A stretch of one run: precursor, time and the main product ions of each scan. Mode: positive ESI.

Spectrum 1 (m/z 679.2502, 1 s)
337.102   62%; 338.105   6%; 365.091   4%; 365.134   100%; 366.138   19%; 367.140   4%

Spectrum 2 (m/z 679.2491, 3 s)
163.072   3%; 337.103   45%; 338.105   6%; 365.135   100%; 366.136   18%; 367.145   3%

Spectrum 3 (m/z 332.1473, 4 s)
105.029   67%; 149.056   100%; 150.058   11%

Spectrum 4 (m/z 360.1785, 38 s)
105.029   100%; 106.031   7%; 136.058   13%; 163.073   48%; 164.076   4%

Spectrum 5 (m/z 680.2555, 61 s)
337.102   45%; 338.105   10%; 365.133   100%; 366.135   21%; 367.135   2%

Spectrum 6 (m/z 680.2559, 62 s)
243.092   2%; 337.103   48%; 338.103   12%; 339.109   3%; 365.134   100%; 366.137   16%; 367.137   4%

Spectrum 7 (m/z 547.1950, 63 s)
132.096   7%; 163.077   9%; 233.076   24%; 296.087   8%; 321.059   13%; 328.982   10%; 337.103   100%; 338.109   24%; 339.112   8%; 352.084   8%; 402.922   8%; 408.855   7%; 417.083   8%; 504.100   7%

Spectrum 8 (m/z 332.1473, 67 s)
105.029   73%; 106.031   5%; 149.056   100%; 150.060   12%; 279.214   2%

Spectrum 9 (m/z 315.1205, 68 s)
96.047   2%; 105.030   92%; 105.077   2%; 106.032   7%; 120.995   2%; 128.006   2%; 130.073   2%; 149.057   100%; 150.057   12%; 181.137   2%; 196.086   2%; 213.066   3%; 260.948   2%; 272.086   2%

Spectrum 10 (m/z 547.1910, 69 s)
180.939   6%; 189.051   7%; 233.073   10%; 265.157   6%; 312.932   7%; 318.033   12%; 337.103   100%; 338.107   25%; 339.110   9%; 348.042   8%; 365.142   8%; 393.031   7%; 467.004   7%; 475.134   8%

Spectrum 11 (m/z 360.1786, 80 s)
84.077   5%; 105.029   100%; 105.066   3%; 106.034   11%; 158.912   3%; 163.073   39%; 173.069   3%; 176.050   5%; 195.882   3%; 198.106   3%; 225.052   4%; 275.050   4%; 331.225   3%; 334.203   3%

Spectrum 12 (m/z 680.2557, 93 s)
337.102   48%; 338.108   12%; 365.133   100%; 365.193   2%; 366.138   22%

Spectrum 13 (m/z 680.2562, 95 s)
337.103   39%; 338.105   11%; 365.134   100%; 366.138   19%; 367.144   3%

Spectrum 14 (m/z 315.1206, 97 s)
91.051   2%; 98.974   2%; 105.029   100%; 105.056   4%; 106.032   11%; 136.914   3%; 149.055   80%; 150.060   12%; 285.182   2%

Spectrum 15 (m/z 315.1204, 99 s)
77.031   2%; 83.971   2%; 105.029   100%; 105.056   2%; 106.032   12%; 149.056   51%; 150.056   15%; 190.986   2%

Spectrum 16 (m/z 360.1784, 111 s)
77.034   5%; 91.052   4%; 105.028   100%; 106.035   7%; 134.093   6%; 163.071   39%; 164.069   5%; 240.099   5%; 295.194   6%; 299.193   5%; 313.203   5%; 331.211   11%; 341.248   6%; 349.220   5%

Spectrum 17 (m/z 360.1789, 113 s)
102.964   5%; 105.030   100%; 105.082   5%; 106.031   14%; 116.019   6%; 130.107   6%; 149.056   4%; 163.071   41%; 189.071   4%; 192.073   5%; 248.939   4%; 254.866   4%; 287.164   4%; 323.251   4%

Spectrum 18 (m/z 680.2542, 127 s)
337.101   49%; 338.107   10%; 365.134   100%; 366.138   26%; 367.140   3%

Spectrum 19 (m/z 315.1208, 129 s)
77.032   5%; 91.051   2%; 105.028   100%; 105.084   4%; 106.032   4%; 147.074   2%; 149.056   86%; 149.101   3%; 150.060   12%

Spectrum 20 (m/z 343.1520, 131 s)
77.036   4%; 105.028   100%; 106.036   36%; 143.103   5%; 150.056   7%; 153.059   4%; 163.070   42%; 164.073   10%; 174.068   5%; 216.089   5%; 228.969   8%; 268.070   4%

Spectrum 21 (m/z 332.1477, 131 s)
105.029   66%; 106.032   7%; 107.077   2%; 149.056   100%; 149.112   3%; 150.059   14%; 266.127   2%

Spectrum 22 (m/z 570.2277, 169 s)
162.051   13%; 208.099   9%; 213.118   8%; 254.129   9%; 256.113   76%; 257.119   8%; 281.084   10%; 288.059   9%; 337.104   100%; 338.105   37%; 365.134   63%; 366.141   9%; 400.159   8%; 526.246   8%

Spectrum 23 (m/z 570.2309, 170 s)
116.065   5%; 162.049   7%; 208.063   5%; 256.113   41%; 257.127   5%; 290.186   6%; 310.177   5%; 315.077   5%; 337.102   100%; 338.103   13%; 365.134   61%; 366.142   5%; 416.134   5%; 476.031   5%

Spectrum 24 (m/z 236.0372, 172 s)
134.056   18%; 144.041   20%; 147.043   10%; 162.050   100%; 163.055   18%; 164.066   16%; 182.046   11%; 191.045   21%; 199.997   9%; 202.014   16%; 215.021   12%; 220.035   24%; 222.056   8%; 228.017   14%

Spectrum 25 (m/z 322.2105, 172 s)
144.042   11%; 144.076   8%; 150.109   9%; 151.120   100%; 152.125   8%; 162.051   72%; 163.058   8%; 207.109   15%; 235.180   24%; 239.055   8%; 276.203   8%; 278.219   33%; 280.200   27%; 322.215   13%

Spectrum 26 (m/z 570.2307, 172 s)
105.031   3%; 162.052   11%; 208.053   5%; 220.032   3%; 229.103   3%; 255.116   3%; 262.060   2%; 303.062   3%; 325.163   2%; 337.103   11%; 338.110   5%; 365.133   100%; 366.139   11%; 550.218   3%

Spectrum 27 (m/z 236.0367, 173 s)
116.045   8%; 134.054   8%; 137.107   7%; 144.039   15%; 146.058   8%; 162.051   100%; 163.054   13%; 164.068   28%; 182.041   8%; 183.044   10%; 220.026   17%; 223.020   11%; 224.016   8%; 228.052   8%

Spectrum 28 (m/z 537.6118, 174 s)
149.056   11%; 162.050   12%; 190.044   4%; 208.058   100%; 282.030   5%; 294.217   4%; 331.054   7%; 337.102   16%; 338.099   6%; 437.085   5%; 453.056   39%; 454.063   13%; 471.068   41%; 472.075   7%

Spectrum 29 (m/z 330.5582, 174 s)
105.028   24%; 144.037   3%; 149.056   100%; 150.060   7%; 162.050   27%; 163.052   8%; 208.058   8%; 224.024   3%; 238.034   2%; 246.007   3%; 254.029   4%; 264.013   8%; 282.027   22%; 300.034   4%

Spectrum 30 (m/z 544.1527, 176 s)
127.038   7%; 149.058   9%; 162.052   11%; 201.051   8%; 243.130   7%; 284.084   8%; 337.103   100%; 338.105   23%; 339.116   11%; 341.213   7%; 363.108   7%; 368.100   7%; 370.072   8%; 428.006   9%

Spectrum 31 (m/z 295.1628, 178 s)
91.051   8%; 95.056   7%; 96.039   8%; 97.071   22%; 107.054   12%; 109.071   10%; 121.072   15%; 132.065   22%; 133.073   59%; 177.100   22%; 188.079   8%; 195.110   100%; 196.116   11%; 295.161   38%

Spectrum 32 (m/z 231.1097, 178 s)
107.041   10%; 115.051   32%; 116.056   11%; 130.060   22%; 142.061   22%; 143.070   100%; 144.075   32%; 146.067   12%; 147.060   10%; 151.049   10%; 156.079   33%; 158.093   53%; 167.068   34%; 168.074   41%

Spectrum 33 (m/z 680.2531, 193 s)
337.101   46%; 338.104   10%; 339.107   3%; 365.133   100%; 366.138   26%; 367.139   2%

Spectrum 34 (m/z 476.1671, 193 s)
86.093   12%; 110.062   12%; 144.042   13%; 162.050   100%; 163.055   30%; 166.086   11%; 181.093   17%; 194.076   12%; 218.079   10%; 245.156   10%; 263.133   11%; 275.154   12%; 340.162   11%; 400.139   10%

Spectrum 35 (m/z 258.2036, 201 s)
77.035   10%; 91.044   10%; 118.060   10%; 119.083   14%; 121.098   17%; 135.078   10%; 135.114   10%; 161.058   11%; 180.143   12%; 195.074   9%; 222.185   49%; 223.189   14%; 240.194   100%; 255.091   10%

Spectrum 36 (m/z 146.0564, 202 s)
76.021   4%; 77.032   7%; 91.050   12%; 100.018   4%; 101.034   10%; 102.030   26%; 107.042   4%; 119.052   4%; 127.037   16%; 128.047   100%; 129.046   14%; 130.048   8%; 138.037   5%; 146.058   8%

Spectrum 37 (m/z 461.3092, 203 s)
121.098   7%; 135.043   7%; 135.111   12%; 146.057   100%; 147.060   17%; 147.108   8%; 151.110   10%; 167.080   5%; 181.097   7%; 193.116   5%; 201.114   5%; 206.107   7%; 210.142   5%; 236.104   6%

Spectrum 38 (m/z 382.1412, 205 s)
106.061   100%; 114.033   53%; 118.060   44%; 130.061   29%; 146.057   30%; 160.039   73%; 172.041   28%; 173.065   47%; 178.082   52%; 187.052   52%; 201.062   36%; 213.061   36%; 247.067   25%; 333.092   27%

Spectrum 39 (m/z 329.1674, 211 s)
105.030   86%; 121.058   5%; 123.040   6%; 125.051   6%; 144.025   5%; 144.992   5%; 149.056   100%; 152.067   14%; 166.033   5%; 169.061   5%; 170.078   6%; 215.018   5%; 242.051   6%; 259.110   6%

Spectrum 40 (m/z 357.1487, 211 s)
101.058   9%; 105.030   100%; 107.043   12%; 112.918   8%; 129.064   8%; 136.068   11%; 143.082   8%; 163.071   26%; 167.112   9%; 192.059   15%; 195.109   9%; 223.962   10%; 238.157   9%; 318.125   8%

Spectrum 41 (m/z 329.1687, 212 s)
98.972   4%; 105.029   72%; 106.020   5%; 112.073   4%; 123.078   5%; 124.074   11%; 149.056   100%; 152.068   22%; 156.052   4%; 156.087   5%; 170.079   9%; 179.081   5%; 189.111   5%; 238.087   5%

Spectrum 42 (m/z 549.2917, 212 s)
116.066   28%; 126.054   12%; 146.076   13%; 155.077   31%; 206.122   10%; 223.142   100%; 224.145   20%; 225.125   10%; 251.139   36%; 259.162   18%; 263.138   40%; 337.104   57%; 338.108   16%; 515.161   10%

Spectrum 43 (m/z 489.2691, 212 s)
110.066   15%; 116.070   25%; 120.077   13%; 130.080   13%; 137.091   11%; 157.093   13%; 171.146   42%; 172.034   13%; 199.140   100%; 208.108   11%; 209.091   17%; 227.136   24%; 263.138   20%; 304.143   11%

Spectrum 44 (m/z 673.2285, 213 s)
87.098   10%; 105.029   14%; 149.053   55%; 150.060   26%; 150.085   11%; 163.072   100%; 164.075   17%; 181.096   11%; 280.131   15%; 313.124   11%; 357.142   73%; 358.145   17%; 360.180   12%; 476.220   10%

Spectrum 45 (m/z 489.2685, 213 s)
116.067   25%; 120.078   27%; 155.111   7%; 171.145   9%; 172.150   7%; 173.072   7%; 198.122   7%; 199.142   100%; 200.143   14%; 227.141   17%; 241.060   9%; 263.140   16%; 291.083   9%; 393.051   7%

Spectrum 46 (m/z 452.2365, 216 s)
93.069   10%; 98.066   10%; 100.074   32%; 101.073   14%; 128.068   10%; 146.077   100%; 191.022   11%; 197.125   12%; 213.158   35%; 225.140   11%; 259.165   25%; 303.020   9%; 330.032   12%; 342.124   15%

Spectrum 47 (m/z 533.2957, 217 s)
112.072   10%; 116.066   19%; 120.077   7%; 130.082   22%; 181.129   7%; 225.156   100%; 226.159   20%; 243.171   15%; 253.150   39%; 263.136   32%; 264.140   7%; 271.163   6%; 337.107   8%; 340.195   7%

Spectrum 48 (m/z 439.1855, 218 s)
147.037   26%; 163.032   16%; 193.060   17%; 201.050   100%; 202.055   17%; 204.100   30%; 226.046   17%; 256.059   60%; 264.114   20%; 292.065   16%; 323.093   45%; 324.095   16%; 394.164   22%; 422.165   21%

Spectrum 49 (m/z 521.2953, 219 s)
100.072   36%; 116.068   17%; 118.082   100%; 120.079   26%; 128.067   9%; 201.067   8%; 206.110   10%; 213.119   12%; 231.168   98%; 232.174   8%; 259.161   33%; 263.143   9%; 299.085   9%; 406.228   9%

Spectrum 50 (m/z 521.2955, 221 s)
116.066   24%; 118.083   29%; 201.119   15%; 206.112   78%; 213.076   17%; 220.127   15%; 231.165   100%; 263.142   35%; 314.144   13%; 335.142   16%; 337.099   13%; 360.154   15%; 406.235   16%; 425.239   24%

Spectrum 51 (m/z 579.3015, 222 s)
120.076   26%; 128.104   20%; 176.089   100%; 181.115   12%; 216.080   12%; 245.153   12%; 253.155   16%; 263.111   14%; 265.103   13%; 267.126   13%; 289.172   33%; 317.167   27%; 337.101   72%; 338.111   17%

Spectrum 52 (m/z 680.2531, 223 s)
337.103   49%; 338.105   8%; 339.112   3%; 365.134   100%; 366.136   20%; 367.140   5%

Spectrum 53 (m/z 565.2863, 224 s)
142.073   11%; 223.111   11%; 240.161   13%; 244.032   13%; 249.104   11%; 251.096   13%; 251.162   12%; 263.122   14%; 275.160   14%; 295.180   16%; 337.101   100%; 338.108   26%; 348.161   14%; 484.293   14%

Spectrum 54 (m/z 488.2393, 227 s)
95.055   13%; 108.039   18%; 120.076   12%; 122.055   26%; 126.053   13%; 138.052   54%; 149.058   13%; 166.045   100%; 167.050   17%; 197.121   11%; 245.145   11%; 295.159   24%; 444.211   9%; 488.237   19%

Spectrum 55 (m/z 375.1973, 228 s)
105.025   21%; 120.073   13%; 147.076   11%; 149.055   53%; 170.060   31%; 198.111   10%; 208.062   19%; 213.162   10%; 232.060   11%; 303.176   60%; 357.092   12%; 357.128   10%; 373.214   13%; 375.197   100%

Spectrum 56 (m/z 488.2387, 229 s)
84.075   8%; 108.040   13%; 120.073   7%; 122.059   10%; 126.051   10%; 138.053   26%; 139.056   8%; 166.047   100%; 171.118   7%; 215.100   7%; 278.161   6%; 280.130   8%; 295.160   14%; 296.166   7%

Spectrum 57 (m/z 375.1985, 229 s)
93.071   11%; 133.099   20%; 149.054   45%; 170.065   11%; 210.130   12%; 215.054   13%; 215.181   11%; 243.089   14%; 246.089   11%; 269.051   11%; 303.175   100%; 305.178   10%; 332.232   10%; 375.204   23%

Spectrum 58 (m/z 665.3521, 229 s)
220.130   16%; 237.153   18%; 249.117   11%; 263.132   9%; 266.068   9%; 319.204   10%; 323.097   10%; 337.106   45%; 349.201   12%; 353.081   12%; 384.189   9%; 405.133   9%; 439.186   13%; 665.356   100%

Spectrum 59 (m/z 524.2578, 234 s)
149.093   9%; 159.108   11%; 190.101   10%; 201.086   9%; 210.157   9%; 218.098   100%; 228.081   13%; 261.160   11%; 297.144   17%; 331.186   21%; 337.103   38%; 338.107   12%; 350.177   11%; 358.098   10%

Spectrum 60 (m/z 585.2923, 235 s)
120.080   7%; 138.052   5%; 148.035   8%; 166.046   100%; 167.049   12%; 263.134   5%; 277.149   6%; 295.161   24%; 296.163   5%; 337.105   5%; 442.235   5%; 541.273   9%; 583.382   6%; 585.291   24%

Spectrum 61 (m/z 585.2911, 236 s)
116.066   15%; 120.077   11%; 122.058   7%; 138.052   22%; 166.047   100%; 167.050   6%; 263.135   7%; 277.155   6%; 295.163   26%; 323.159   8%; 337.101   9%; 541.265   9%; 542.273   5%; 585.290   28%

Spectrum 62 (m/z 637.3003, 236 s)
120.074   18%; 187.139   25%; 244.085   17%; 249.118   27%; 263.136   49%; 265.148   19%; 295.147   19%; 329.153   100%; 337.107   38%; 339.150   17%; 357.146   60%; 365.132   32%; 375.160   28%; 504.211   27%

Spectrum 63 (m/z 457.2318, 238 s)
107.047   15%; 120.076   10%; 126.087   30%; 144.099   23%; 170.075   7%; 195.159   8%; 206.115   100%; 207.117   31%; 220.055   9%; 246.103   7%; 267.119   7%; 292.154   28%; 309.177   46%; 454.313   8%

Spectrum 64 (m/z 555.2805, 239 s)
116.068   24%; 136.036   100%; 188.143   14%; 189.054   14%; 215.135   12%; 228.102   13%; 249.091   12%; 263.138   18%; 265.152   40%; 266.156   11%; 281.150   13%; 316.110   17%; 337.098   29%; 511.259   29%

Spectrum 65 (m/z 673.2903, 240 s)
105.027   12%; 149.056   19%; 163.073   89%; 164.077   11%; 315.118   10%; 337.099   9%; 343.163   37%; 344.171   98%; 345.175   13%; 469.252   32%; 470.256   18%; 548.201   31%; 549.200   11%; 673.291   100%

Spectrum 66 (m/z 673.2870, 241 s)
116.065   9%; 149.056   41%; 163.072   100%; 164.076   21%; 337.097   16%; 343.163   23%; 344.171   32%; 346.174   9%; 360.183   8%; 365.134   10%; 469.263   8%; 548.204   18%; 670.348   8%; 673.285   74%

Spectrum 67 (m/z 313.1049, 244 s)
105.029   88%; 107.046   15%; 149.057   100%; 173.055   14%; 179.081   27%; 197.093   17%; 207.076   18%; 210.064   29%; 221.093   15%; 225.088   49%; 249.089   33%; 253.085   16%; 267.101   19%; 277.081   17%

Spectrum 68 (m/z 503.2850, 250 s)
100.071   9%; 112.107   6%; 116.067   22%; 119.083   4%; 120.077   25%; 126.122   3%; 127.084   5%; 169.131   33%; 197.127   5%; 213.156   100%; 214.160   10%; 241.153   18%; 242.148   3%; 263.134   18%

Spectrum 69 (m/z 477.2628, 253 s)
77.034   14%; 93.065   12%; 116.067   9%; 120.074   13%; 130.080   10%; 151.076   9%; 221.100   9%; 265.158   9%; 313.101   9%; 349.156   12%; 405.241   71%; 406.247   19%; 439.041   11%; 477.267   100%

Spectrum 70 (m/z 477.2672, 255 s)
105.066   16%; 120.077   13%; 151.075   11%; 211.139   20%; 230.048   13%; 275.194   12%; 303.134   12%; 327.050   11%; 381.117   11%; 405.244   95%; 406.249   14%; 420.269   11%; 462.360   14%; 477.264   100%

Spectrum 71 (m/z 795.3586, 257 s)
237.157   20%; 295.058   34%; 337.101   11%; 394.130   18%; 411.156   45%; 413.155   8%; 449.163   9%; 531.212   17%; 532.224   10%; 559.205   100%; 560.211   42%; 561.211   9%; 616.748   8%; 795.351   10%

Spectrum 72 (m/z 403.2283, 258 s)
119.083   2%; 273.159   3%; 331.207   100%; 332.209   19%; 369.243   2%; 403.228   35%

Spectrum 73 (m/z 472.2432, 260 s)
124.071   4%; 147.114   4%; 156.075   3%; 168.063   5%; 180.075   3%; 180.099   100%; 181.102   12%; 210.135   3%; 213.160   3%; 269.186   4%; 303.168   11%; 304.172   4%; 347.158   18%; 348.152   7%

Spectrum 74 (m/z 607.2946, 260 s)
204.084   81%; 205.088   25%; 216.098   13%; 253.136   11%; 263.135   20%; 299.150   17%; 311.142   13%; 317.169   100%; 337.101   25%; 345.164   33%; 349.201   18%; 365.133   14%; 459.109   11%; 563.277   11%

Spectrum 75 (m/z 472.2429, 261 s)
110.068   7%; 120.077   6%; 124.072   9%; 168.065   16%; 169.071   4%; 169.095   4%; 170.047   4%; 180.099   100%; 181.100   13%; 213.154   4%; 251.169   5%; 303.168   12%; 347.159   17%; 470.268   4%

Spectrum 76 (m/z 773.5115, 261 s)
272.158   9%; 282.179   16%; 337.098   12%; 373.159   10%; 430.224   9%; 433.184   16%; 463.179   39%; 526.299   10%; 544.322   9%; 586.248   8%; 613.280   8%; 656.420   16%; 756.269   9%; 773.507   100%

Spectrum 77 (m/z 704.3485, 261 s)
163.070   15%; 263.144   7%; 283.124   7%; 328.145   10%; 329.130   7%; 337.104   9%; 343.204   8%; 365.133   100%; 366.133   19%; 414.224   34%; 415.212   7%; 425.216   7%; 442.215   7%; 702.372   9%

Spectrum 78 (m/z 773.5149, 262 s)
139.080   9%; 159.121   7%; 310.225   7%; 343.187   8%; 357.219   7%; 365.133   18%; 415.141   7%; 433.222   10%; 456.281   11%; 463.184   100%; 463.316   10%; 464.190   16%; 628.428   7%; 773.513   71%

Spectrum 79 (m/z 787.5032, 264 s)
151.044   11%; 365.139   10%; 367.143   10%; 370.218   12%; 374.138   11%; 386.144   13%; 421.703   11%; 445.224   10%; 447.235   11%; 453.141   10%; 463.256   13%; 481.193   10%; 491.204   10%; 787.503   100%

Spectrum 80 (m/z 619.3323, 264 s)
86.091   9%; 116.067   12%; 149.059   9%; 198.069   9%; 215.102   11%; 250.105   100%; 251.114   20%; 268.153   12%; 303.161   10%; 329.176   12%; 337.098   10%; 363.189   32%; 364.189   14%; 391.191   13%

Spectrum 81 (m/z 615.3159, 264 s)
202.081   14%; 250.104   30%; 325.142   22%; 335.178   15%; 337.108   14%; 363.190   24%; 365.140   18%; 366.154   18%; 367.154   22%; 391.189   16%; 490.230   24%; 491.241   25%; 492.243   18%; 615.316   100%

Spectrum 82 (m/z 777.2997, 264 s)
251.993   9%; 263.138   12%; 277.138   10%; 354.141   10%; 388.268   11%; 399.250   9%; 461.226   11%; 463.182   100%; 464.183   47%; 465.180   10%; 598.304   12%; 657.788   9%; 774.524   23%; 775.414   13%

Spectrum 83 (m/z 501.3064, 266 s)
98.092   17%; 116.067   12%; 132.078   22%; 134.092   21%; 145.069   7%; 149.057   8%; 215.021   7%; 217.167   56%; 218.171   9%; 235.152   8%; 245.162   100%; 246.165   9%; 273.158   9%; 297.181   6%

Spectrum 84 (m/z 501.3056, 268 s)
86.093   7%; 98.093   42%; 99.093   6%; 100.109   6%; 116.067   13%; 132.076   21%; 134.092   18%; 135.095   6%; 217.166   56%; 218.172   7%; 228.046   6%; 245.162   100%; 246.168   20%; 273.157   37%

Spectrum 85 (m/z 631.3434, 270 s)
180.105   6%; 202.089   7%; 267.146   7%; 301.150   5%; 327.166   100%; 328.166   21%; 329.178   6%; 337.099   12%; 338.104   8%; 365.134   11%; 370.207   5%; 378.173   6%; 477.263   5%; 507.240   7%

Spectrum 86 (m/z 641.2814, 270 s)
149.058   6%; 202.085   12%; 229.159   10%; 235.144   6%; 281.130   7%; 325.155   6%; 326.135   11%; 327.165   100%; 337.101   28%; 342.077   7%; 356.108   7%; 365.170   6%; 557.291   6%; 639.378   7%

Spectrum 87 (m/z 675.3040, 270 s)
138.088   4%; 149.056   12%; 150.057   6%; 163.071   51%; 180.098   39%; 303.170   5%; 327.163   6%; 337.100   50%; 365.135   97%; 365.217   4%; 383.127   100%; 384.129   11%; 385.148   4%; 470.262   12%

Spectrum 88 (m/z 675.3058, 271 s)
105.028   4%; 116.068   5%; 149.058   23%; 163.071   45%; 164.077   5%; 180.099   51%; 181.104   6%; 305.181   4%; 337.102   42%; 365.134   100%; 366.135   6%; 383.125   91%; 384.127   16%; 470.265   17%

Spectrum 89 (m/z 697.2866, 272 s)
285.111   11%; 305.184   10%; 327.167   26%; 337.103   13%; 339.112   10%; 365.104   14%; 365.125   13%; 381.178   15%; 381.219   23%; 385.287   11%; 393.110   12%; 405.106   100%; 406.097   10%; 411.106   23%

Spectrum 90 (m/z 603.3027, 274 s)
120.076   10%; 200.091   17%; 227.099   10%; 228.086   11%; 251.135   14%; 263.137   44%; 264.138   16%; 269.149   9%; 295.162   16%; 313.174   100%; 314.174   11%; 341.168   23%; 376.228   7%; 601.327   11%

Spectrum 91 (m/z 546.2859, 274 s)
156.075   19%; 180.098   15%; 212.072   14%; 213.163   11%; 233.075   33%; 235.172   12%; 276.198   12%; 323.068   12%; 337.104   100%; 383.288   16%; 464.304   15%; 465.303   22%; 543.315   14%; 546.282   18%

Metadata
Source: Mus musculus
Mass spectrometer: maXis
Material: feces
Strain: C57BL/6NHsd
Data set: Letrozole Treated Mice Fecal Metabolome
